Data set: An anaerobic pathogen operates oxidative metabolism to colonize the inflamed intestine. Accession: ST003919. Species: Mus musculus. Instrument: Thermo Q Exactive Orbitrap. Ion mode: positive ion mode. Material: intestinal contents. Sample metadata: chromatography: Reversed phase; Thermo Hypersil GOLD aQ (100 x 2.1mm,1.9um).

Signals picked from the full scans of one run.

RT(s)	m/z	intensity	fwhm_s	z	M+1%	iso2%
89	147.5943	2.0e6	2	-	-	-
89	195.1235	9.2e5	4	-	-	-
89	289.1506	3.9e6	2	1	11	-
89	294.1812	2.4e6	2	1	15	-
89	389.2393	1.1e6	2	1	19	-
89	362.1556	1.0e6	3	-	-	-
89	373.1353	9.5e5	3	1	18	-
89	192.5977	9.5e5	2	2	18	-
89	400.1463	7.8e5	3	1	16	-
89	190.0711	3.8e6	3	1	9	-
89	374.1193	3.6e6	3	1	16	-
89	123.0440	3.4e6	2	1	9	-
89	371.1448	2.1e6	2	1	17	-
89	147.0441	1.8e6	2	1	9	-
89	363.1546	1.0e6	2	1	19	-
89	391.7294	9.9e5	3	2	32	-
89	95.0494	8.4e5	2	-	-	-
89	119.0491	1.6e6	2	1	10	-
89	269.1607	1.4e6	2	1	16	-
89	91.0546	1.0e6	3	-	-	-
89	555.1934	1.0e6	2	1	25	-
90	401.1666	1.4e6	3	1	19	-
90	223.1421	8.2e5	3	2	21	-
90	202.1186	8.1e5	3	-	-	-
91	136.0619	1.8e6	2	-	-	-
91	402.1605	1.7e6	3	1	13	6
91	173.1160	1.3e6	3	2	14	-
91	260.1605	3.7e6	2	1	12	-
91	374.2033	1.1e6	2	1	20	-
91	152.0567	7.1e6	2	1	6	-
91	375.1917	1.8e6	3	1	23	-
91	209.1264	1.1e6	2	2	30	-
91	417.2454	9.0e5	3	1	17	-
91	375.2236	1.9e6	3	1	18	-
91	270.1811	9.8e5	2	1	14	-
91	305.0978	9.2e5	3	1	14	-
91	368.1794	8.7e5	2	2	31	-
91	345.2243	7.9e5	4	1	18	-
92	137.0459	8.8e6	1	-	-	-
92	141.0339	5.1e6	1	-	-	-
92	379.1280	2.0e6	3	1	13	-
92	200.1030	1.8e6	3	-	-	-
92	168.0148	9.0e5	2	-	-	-
92	297.1444	3.8e6	3	1	15	-
92	552.1797	1.6e6	2	1	20	-
92	306.1481	1.3e6	2	-	-	-
92	450.1618	1.1e6	2	1	15	-
92	370.1720	1.0e6	3	1	19	-
92	259.0925	1.0e6	3	1	8	-
93	288.1190	6.0e6	4	1	13	-
93	367.1612	1.7e6	2	1	20	-
93	185.5898	9.4e5	2	2	18	-
93	219.1340	1.8e6	3	1	14	-
93	270.0854	7.8e5	3	-	-	-
93	311.1236	9.7e5	3	1	16	-
93	141.0340	7.7e6	1	1	6	-
93	273.0761	6.2e6	3	1	11	-
93	541.1570	3.3e6	2	1	21	-
93	174.1238	2.0e6	2	1	9	-
93	247.1289	1.5e6	3	1	16	-
93	559.1508	8.1e5	3	1	28	-
94	501.2304	1.3e6	2	1	20	-
94	291.0698	1.3e6	3	1	15	-
94	138.0429	1.1e6	3	-	-	-
94	233.1497	6.6e6	2	1	10	-
94	213.1235	2.6e6	7	-	-	-
94	524.1737	2.3e6	2	1	20	-
94	259.1289	1.7e6	4	1	11	-
94	180.1364	2.6e6	2	2	22	-
94	230.1024	2.3e6	3	1	11	-
94	449.2394	9.3e5	6	-	-	-
94	328.1602	8.3e5	3	1	12	-
94	377.1666	1.9e6	3	1	15	6
94	113.0345	1.4e6	3	-	-	-
94	334.1608	1.1e6	3	1	17	-
94	359.2651	1.1e6	2	1	19	-
94	245.1133	9.9e5	4	-	-	-
95	256.0928	6.4e6	3	1	12	-
95	283.1401	1.7e6	2	1	13	-
95	572.2311	1.1e6	2	1	22	-
95	400.2190	8.5e5	3	1	17	-
95	172.1081	2.7e6	2	1	8	-
96	215.1392	1.6e6	3	1	11	-
96	473.2831	1.1e6	2	1	17	-
96	260.1606	3.4e6	3	1	13	-
97	237.1453	1.7e6	3	2	21	-
97	202.1187	1.4e6	3	2	16	-
97	205.1185	6.8e6	3	1	9	-
97	348.1401	9.4e5	3	1	14	-
97	263.1238	8.5e5	3	1	15	18
97	465.2094	2.0e6	6	1	22	-
97	300.1190	1.6e6	3	1	16	-
97	322.1874	1.0e6	3	1	16	-
97	152.0568	8.2e6	1	1	6	-
97	121.0648	7.4e6	1	1	11	-
97	151.0616	3.0e6	2	1	6	15
97	233.1084	2.1e6	5	2	22	-
97	270.1084	9.3e5	4	1	14	-
97	161.5974	9.2e5	2	-	-	-
97	620.2033	9.0e5	3	1	25	-
97	303.1187	8.7e5	3	-	-	-
98	221.0922	3.5e6	3	1	11	-
98	374.1194	2.8e6	3	1	16	-
98	269.1608	2.1e6	3	1	14	-
98	361.1717	1.3e6	3	1	13	-
98	138.0915	3.9e6	2	1	8	-
98	503.2097	1.2e6	3	1	23	-
98	268.1041	8.3e6	2	1	12	-
98	376.1715	9.2e5	3	1	16	-
98	362.1557	1.4e6	3	1	15	-
98	359.1560	1.2e6	4	1	16	-
99	188.1157	1.2e6	4	2	21	-
99	337.1063	9.8e5	3	1	13	-
99	375.2238	1.3e6	4	1	19	-
99	188.0555	1.1e6	3	1	9	-
99	239.1027	9.9e5	3	-	-	-
99	213.9798	9.0e5	4	-	-	-
99	119.0339	7.9e5	3	-	-	-
99	247.1289	3.2e6	3	1	11	-
99	238.6395	1.3e6	3	2	22	-
99	636.2472	1.2e6	3	1	24	-
99	260.1969	8.6e5	3	1	15	-
100	232.1293	2.1e6	2	1	9	-
100	290.1710	1.8e6	3	1	14	-
100	253.1183	1.1e6	2	1	14	-
100	246.1449	2.0e6	2	1	10	-
100	266.1863	1.6e6	3	1	17	-
101	137.0459	2.7e6	1	-	-	-
101	232.0452	9.4e5	3	1	14	-
101	205.1078	7.8e5	3	2	25	-
101	386.6588	1.7e6	4	1	9	-
101	428.1412	8.4e5	3	1	18	-
102	86.0968	5.9e6	1	-	-	-
102	290.1345	1.1e6	3	1	16	-
102	233.1496	5.0e6	3	1	11	-
102	253.0931	2.5e6	3	1	14	-
102	87.1002	1.9e6	1	-	-	-
103	212.1030	1.8e6	3	1	10	-
103	257.1131	1.2e6	3	1	13	-
103	187.6236	1.1e6	2	2	24	-
103	332.1451	9.9e5	10	-	-	-
103	343.1975	9.5e5	3	1	19	-
103	276.1554	8.5e5	3	-	-	-
103	344.6903	8.4e5	2	1	11	-
103	374.2396	1.1e6	2	1	21	-
103	371.2288	2.1e6	5	1	18	-
103	281.6346	1.8e6	4	2	28	-
103	442.2282	1.5e6	2	1	19	-
103	302.1346	1.0e6	7	1	17	-
103	334.1607	9.8e5	3	1	18	-
104	328.1601	1.7e6	3	1	13	-
104	322.1859	1.2e6	2	1	15	-
104	219.1340	7.5e6	3	1	9	-
104	212.1155	8.0e5	2	2	27	-
104	254.1611	1.1e6	3	-	-	-
104	313.1505	8.8e5	3	-	-	-
104	405.1615	1.9e6	4	1	17	-
104	184.0604	8.3e5	1	-	-	-
105	180.1364	2.4e6	3	2	18	-
105	282.1553	1.5e6	3	-	-	-
105	175.1078	5.6e6	3	1	8	-
105	359.2651	1.4e6	3	1	18	-
105	620.2032	1.3e6	3	1	23	-
105	563.3036	8.8e5	2	1	21	-
105	625.1586	1.1e6	3	1	26	7
106	462.1829	5.0e6	3	1	18	3
106	415.1822	3.1e6	3	1	18	4
106	184.0606	2.3e6	3	1	9	-
106	229.1184	1.7e6	4	1	12	-
106	127.0502	2.2e6	2	1	7	-
106	386.1305	7.9e5	3	1	16	-
106	276.1442	1.3e6	3	1	13	-
106	264.1012	8.3e5	3	1	10	-
107	261.1445	2.7e6	3	1	12	-
107	233.1132	1.4e6	3	1	10	-
107	247.1289	2.7e6	3	1	13	-
107	180.0880	4.4e6	3	1	9	-
107	153.0408	2.3e6	3	1	6	-
107	384.1876	8.0e5	3	1	24	-
108	292.2019	8.9e6	3	1	16	1
108	147.0441	3.0e6	3	1	10	-
108	294.1546	2.9e6	5	1	12	-
108	146.1652	2.2e6	3	1	7	-
108	146.6047	1.1e6	3	-	-	-
108	284.1240	8.6e5	4	-	-	-
108	223.6341	8.5e5	3	2	20	-
108	192.5977	7.9e5	3	2	18	-
108	388.1349	3.5e6	3	1	17	-
108	285.0829	2.7e6	3	1	11	-
109	238.1474	1.1e6	3	2	18	-
109	475.2874	1.0e6	3	1	23	-
109	234.0873	9.4e5	3	1	16	-
109	283.1400	3.6e6	3	1	12	-
109	140.0819	3.0e6	2	1	7	-
109	169.0608	2.2e6	2	-	-	-
110	362.1556	2.0e6	4	1	17	6
110	272.2024	1.3e6	3	2	30	-
110	342.1658	1.2e6	3	1	17	-
111	169.0608	2.8e6	2	1	8	-
111	260.1969	1.4e6	3	1	15	-
112	207.0798	1.3e6	3	1	9	-
112	376.1713	1.3e6	4	1	22	-
112	517.2253	1.0e6	4	1	22	22
112	265.1946	7.9e5	4	-	-	-
112	87.1002	3.1e6	2	-	-	-
112	133.0989	1.2e6	3	-	-	-
113	472.2822	1.4e6	4	2	41	-
114	194.1395	8.5e5	3	2	18	-
114	228.0502	2.1e6	4	1	12	-
114	212.1030	2.2e6	4	1	10	-
114	307.1222	1.1e6	3	1	14	-
114	221.0955	7.9e5	3	1	11	-
115	118.0862	2.2e6	8	-	-	-
115	159.1493	1.3e6	3	1	11	-
115	410.1669	4.0e6	3	1	18	-
115	273.1444	1.0e6	3	1	14	-
116	203.1391	6.9e6	3	1	10	-
116	166.0724	1.9e6	3	1	6	-
117	215.1391	4.0e6	3	1	12	-
117	398.1558	1.2e6	3	1	16	-
117	224.0779	6.1e6	3	1	8	-
117	228.1707	1.4e6	3	1	13	-
117	151.0965	1.1e6	1	-	-	-
117	261.1445	6.2e6	3	1	12	-
118	285.1556	1.6e6	5	1	12	-
119	168.1231	2.4e6	1	1	6	-
119	150.0550	7.8e5	3	-	-	-
119	151.0966	4.2e6	3	1	7	-
119	173.0785	9.9e5	3	1	6	-
120	269.1131	1.9e6	3	1	14	-
120	116.1069	2.4e6	3	1	7	-
120	334.1607	1.3e6	4	1	15	-
120	379.1280	9.9e5	4	1	14	-
121	221.0921	1.4e6	3	1	14	-
122	160.0758	1.5e6	3	1	11	-
122	226.1186	1.4e6	3	-	-	-
122	177.1023	8.2e5	3	1	14	-
122	389.2141	1.9e6	3	1	15	-
122	141.9587	7.7e5	42	-	-	-
122	320.1452	3.9e6	4	1	12	-
122	425.2029	1.4e6	3	1	19	-
122	299.1350	2.0e6	4	-	-	-
123	189.1235	3.2e6	3	1	9	-
123	213.0871	1.3e6	4	1	11	-
123	391.1822	1.1e6	4	1	18	-
123	296.1241	8.7e5	4	1	13	-
123	276.1554	8.6e5	4	1	13	-
123	304.1502	8.0e5	4	1	14	-
125	118.0862	2.2e6	7	-	-	-
125	550.2356	1.0e6	3	1	27	6
125	325.6846	3.0e6	4	2	31	-
125	239.1027	2.2e6	4	1	13	-
125	352.1172	1.1e6	4	-	-	-
126	217.4590	2.6e6	4	3	30	-
127	284.1605	1.1e6	4	1	16	-
127	361.1716	9.6e5	7	1	17	-
127	294.1813	8.8e5	4	1	15	-
128	253.1183	8.5e5	3	1	13	-
128	113.0345	7.9e5	3	-	-	-
128	318.1660	8.8e5	4	1	14	-
128	453.2092	1.2e6	3	1	18	-
129	180.1020	1.6e6	4	1	12	-
129	337.0794	1.3e6	3	1	12	-
129	412.1350	9.5e5	4	1	20	-
129	376.1714	9.3e5	3	1	17	-
131	203.1392	2.9e6	3	1	10	-
131	298.1147	2.0e6	3	1	11	-
131	283.1038	4.8e6	4	1	12	-
131	151.0616	3.7e6	3	1	7	-
131	306.1482	1.0e6	3	1	14	5
132	282.1197	9.5e5	4	1	13	-
133	118.0862	2.1e6	8	-	-	-
133	405.1616	9.5e5	4	1	16	-
133	356.1200	3.2e6	3	1	14	2
133	174.1490	1.2e6	3	-	-	-
134	118.0862	2.1e6	2	-	-	-
134	286.1397	1.0e6	10	-	-	-
134	281.1496	8.1e5	3	1	14	-
135	226.1187	8.7e5	3	-	-	-
135	332.1782	1.6e6	3	2	32	-
135	354.1295	1.1e6	4	1	15	-
135	388.1536	1.1e6	4	1	18	-
135	233.1133	2.4e6	4	1	11	-
135	410.2139	1.0e6	4	2	36	-
135	394.1279	9.0e5	4	1	14	-
136	303.1452	9.4e5	3	-	-	-
137	118.0862	2.1e6	1	-	-	-
137	322.1067	1.7e6	4	1	15	4
137	413.1237	1.2e6	3	1	14	4
137	348.1764	8.3e5	4	1	16	-
137	347.1561	1.7e6	4	1	15	3
137	189.1235	1.3e6	3	1	9	-
137	190.1075	8.8e5	4	1	10	-
138	182.0926	8.9e5	4	1	8	-
138	253.1183	1.3e6	3	1	14	-
139	247.1112	9.4e5	4	1	13	-
139	263.1030	8.1e5	3	1	9	-
139	379.1282	3.0e6	4	1	14	4
139	265.0853	2.5e6	4	1	11	5
139	205.1079	1.3e6	3	2	20	-
140	137.0459	1.1e6	3	1	6	-
140	373.2809	8.7e5	3	1	19	-
140	380.1122	2.2e6	4	1	14	5
140	187.1443	1.9e6	3	2	19	-
140	318.1660	1.8e6	3	1	11	-
141	311.1237	1.3e6	4	1	16	-
142	342.1659	3.3e6	5	1	16	-
144	256.1768	2.1e6	3	1	14	-
144	255.1452	1.3e6	4	1	12	-
144	459.1972	1.3e6	4	1	21	-
144	361.1717	6.2e6	4	1	14	2
144	294.1448	9.9e5	4	1	16	-
145	306.1448	3.8e6	4	1	15	-
147	127.0502	2.6e6	1	-	-	-
147	118.0862	2.2e6	7	-	-	-
148	224.0554	2.1e6	4	1	11	-
149	162.0550	2.2e6	4	1	10	-
149	217.1548	8.1e6	3	1	11	1
149	243.0976	2.7e6	2	1	9	-
149	265.0795	1.7e6	4	1	12	-
149	334.1608	1.4e6	4	1	14	-
150	98.5122	9.6e5	76	-	-	-
151	118.0862	2.1e6	1	-	-	-
151	267.1339	1.6e6	4	1	14	-
152	415.1710	8.7e5	6	1	19	-
152	304.1503	1.9e6	4	1	13	-
153	127.0502	3.2e6	1	-	-	-
153	288.1428	1.3e6	4	2	23	-
153	279.1340	9.2e5	4	1	16	-
154	118.0862	2.1e6	3	-	-	-
154	414.2024	8.9e5	3	1	25	-
155	432.2454	9.0e5	4	1	21	-
155	100.1123	8.6e5	3	1	7	-
157	431.2501	2.2e6	4	1	20	2
158	297.1082	3.1e6	4	1	14	-
158	151.0616	1.1e6	4	-	-	-
159	260.1605	7.8e5	4	1	12	-
159	118.0862	2.2e6	7	-	-	-
160	247.1289	1.4e6	4	-	-	-
160	245.0955	1.2e6	4	1	10	5
160	426.2233	1.1e6	4	1	20	-
161	276.1078	1.5e6	5	-	-	-
161	361.1716	1.1e6	4	1	14	-
163	174.1366	3.9e6	1	-	-	-
163	128.1310	1.6e6	1	-	-	-
163	346.1608	4.5e6	5	1	15	2
163	368.1428	1.9e6	4	1	17	-
164	128.1310	5.0e6	1	-	-	-
164	362.1557	4.9e6	4	1	15	2
164	348.1764	1.0e6	4	1	17	-
165	127.1247	1.6e6	1	-	-	-
165	129.1343	9.6e5	2	-	-	-
166	127.1247	2.3e6	2	-	-	-
166	419.1771	2.0e6	4	1	19	3
167	173.1304	5.4e6	4	1	11	6
167	129.1343	1.1e6	2	-	-	-
167	231.1340	2.7e6	4	-	-	-
168	120.0808	5.1e6	1	1	14	-
170	272.1240	1.9e6	4	1	13	-
170	437.2030	7.7e5	3	-	-	-
170	334.1607	6.2e6	4	1	14	2
170	149.0598	8.6e5	2	1	12	-
170	100.0759	8.4e5	4	1	5	-
171	188.0683	1.1e6	4	-	-	-
171	331.1651	1.4e6	3	1	21	5
171	121.0841	4.0e6	4	1	4	-
171	103.0543	4.0e6	3	1	11	-
171	375.1873	2.2e6	4	1	19	-
171	131.0492	1.2e6	4	1	12	-
171	149.0598	8.7e5	2	1	12	-
172	449.1878	1.0e6	5	-	-	-
172	394.1279	9.5e5	4	-	-	-
173	118.0862	2.3e6	20	-	-	-
173	479.1873	8.5e5	5	-	-	-
174	362.1556	9.7e5	4	1	16	-
175	187.1442	1.4e6	4	2	20	-
176	368.1452	7.9e5	4	1	19	-
177	98.5122	8.6e5	8	-	-	-
177	325.6971	9.9e5	4	2	40	-
180	324.1715	1.5e6	4	2	27	-
183	200.0919	1.2e6	4	1	11	-
183	213.1235	9.9e5	4	2	20	-
183	279.0976	3.9e6	4	1	14	1
183	425.2394	3.6e6	4	1	20	3
184	187.1442	1.0e6	4	2	21	-
185	209.0978	8.0e5	4	-	-	-
186	315.1702	1.4e6	4	1	19	-
187	219.1341	4.4e6	4	1	11	-
188	336.1553	3.1e6	4	1	19	1
189	118.0862	2.2e6	9	-	-	-
189	334.1608	9.3e5	4	1	14	-
189	151.0391	8.5e5	5	-	-	-
190	342.1296	9.4e5	8	1	18	-
192	550.2721	1.7e6	4	1	23	5
192	295.1290	1.7e6	4	1	15	-
193	478.1968	8.6e5	4	1	18	5
195	304.1504	2.0e6	4	1	12	-
195	271.1289	1.1e6	5	1	14	-
195	227.1027	8.4e6	3	1	11	-
196	227.1027	8.8e6	3	1	10	1
